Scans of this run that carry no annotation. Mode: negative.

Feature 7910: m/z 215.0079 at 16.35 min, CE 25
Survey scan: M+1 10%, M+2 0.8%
<mz>214.9581 215.0078 215.1268</mz>
<intensity>9 1000 5</intensity>

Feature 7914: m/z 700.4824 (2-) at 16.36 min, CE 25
<mz>97.2434 98.2581 103.0809 108.6360 121.0882 131.7794 135.0608 142.0153 144.8840 152.9939 229.6924 253.2148 255.2309 279.2306 281.2463 301.5342 391.2234 415.2231 417.2393 700.4792 768.1034 1331.0784</mz>
<intensity>37 54 35 34 37 37 38 39 49 217 46 79 1000 725 890 45 363 66 95 208 41 43</intensity>

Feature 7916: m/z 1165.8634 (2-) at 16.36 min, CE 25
<mz>79.3999 105.2458 110.9246 112.4395 116.5779 150.4991 152.9938 255.2306 279.2310 280.2343 281.2465 282.2502 301.5193 301.5616 307.2623 321.6072 391.2238 415.2215 417.2391 581.3740 713.4930 713.9933 726.4980 1602.8525</mz>
<intensity>27 25 25 21 21 23 109 280 465 38 1000 66 44 88 62 24 105 141 122 47 150 39 80 27</intensity>

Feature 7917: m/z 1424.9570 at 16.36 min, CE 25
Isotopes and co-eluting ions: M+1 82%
<mz>78.9572 146.1210 152.9936 255.2308 279.2299 281.2469 298.0787 391.2231 415.2206 722.8091 829.4269 831.4340 921.9412 1332.3640 1424.9482</mz>
<intensity>139 132 340 1000 585 395 114 278 142 155 204 265 133 133 131</intensity>

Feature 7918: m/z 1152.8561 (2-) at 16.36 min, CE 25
<mz>78.6630 79.0769 99.5151 103.5344 152.9942 255.2311 279.2311 280.2338 281.2466 282.2503 301.5203 301.5626 388.1162 391.2232 415.2229 416.2279 417.2385 417.2966 541.1954 700.4828 700.9792 713.4881 713.9909 1119.7383 1219.9730 1581.0116</mz>
<intensity>29 25 25 31 151 573 500 38 1000 66 47 103 26 251 112 37 139 29 29 170 55 163 72 38 29 39</intensity>

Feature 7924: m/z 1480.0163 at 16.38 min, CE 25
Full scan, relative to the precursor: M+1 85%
<mz>78.9575 96.9685 110.9346 152.9939 279.2313 281.2473 283.2613 307.2637 309.2773 415.2238 417.2386 697.4745 698.4863 724.5012 862.9672 1158.5334 1376.2372</mz>
<intensity>347 118 92 619 1000 360 100 117 176 472 127 149 104 108 99 111 108</intensity>

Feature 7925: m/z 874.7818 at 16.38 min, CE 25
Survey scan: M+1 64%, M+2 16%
<mz>241.3064 253.2148 255.2308 281.2468 550.5167 729.3072</mz>
<intensity>133 350 898 1000 173 149</intensity>

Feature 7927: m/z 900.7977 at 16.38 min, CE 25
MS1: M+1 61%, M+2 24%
<mz>144.8774 182.9655 253.2154 255.2317 281.2472 376.4484 590.3656 704.5944 816.2054</mz>
<intensity>255 280 851 1000 742 278 266 262 277</intensity>

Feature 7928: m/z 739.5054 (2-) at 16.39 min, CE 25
<mz>78.6648 82.7740 87.6457 92.8167 94.1054 110.9296 152.9939 230.1430 279.2308 280.2342 281.2470 281.2801 301.5398 303.2305 307.2618 308.2631 309.2782 391.7350 415.2209 417.2405 678.5968 739.5079 1061.9587</mz>
<intensity>61 44 51 47 44 51 172 63 1000 108 833 96 50 57 241 47 500 49 348 86 48 122 66</intensity>

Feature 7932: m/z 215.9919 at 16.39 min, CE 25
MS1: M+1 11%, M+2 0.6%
<mz>125.8713 144.0071 157.8609 215.9913</mz>
<intensity>17 20 14 1000</intensity>

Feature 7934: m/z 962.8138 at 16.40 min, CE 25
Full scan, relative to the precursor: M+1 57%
<mz>110.9785 278.9540 283.2415 327.2300 577.9258</mz>
<intensity>102 102 239 1000 102</intensity>

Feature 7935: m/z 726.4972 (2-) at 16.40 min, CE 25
<mz>98.2661 102.6879 136.2877 152.9937 228.7631 255.2299 279.2306 280.2335 281.2464 282.2492 283.2610 301.5445 307.2614 415.2232 417.2388 594.3803 726.4875 1236.4061 1438.6284</mz>
<intensity>41 31 32 133 89 132 656 117 1000 119 89 35 76 200 136 47 55 38 37</intensity>

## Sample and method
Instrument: Thermo Q Exactive Plus Orbitrap
Preparation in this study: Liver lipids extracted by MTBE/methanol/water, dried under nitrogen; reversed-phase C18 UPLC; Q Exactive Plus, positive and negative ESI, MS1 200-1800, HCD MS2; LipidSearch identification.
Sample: run type: pooled QC; method: negative mode, reversed phase C18; material: Liver; chromatography: Reversed phase; ACQUITY UPLC CSH C18 (100 x 2.1mm,1.7um)
Data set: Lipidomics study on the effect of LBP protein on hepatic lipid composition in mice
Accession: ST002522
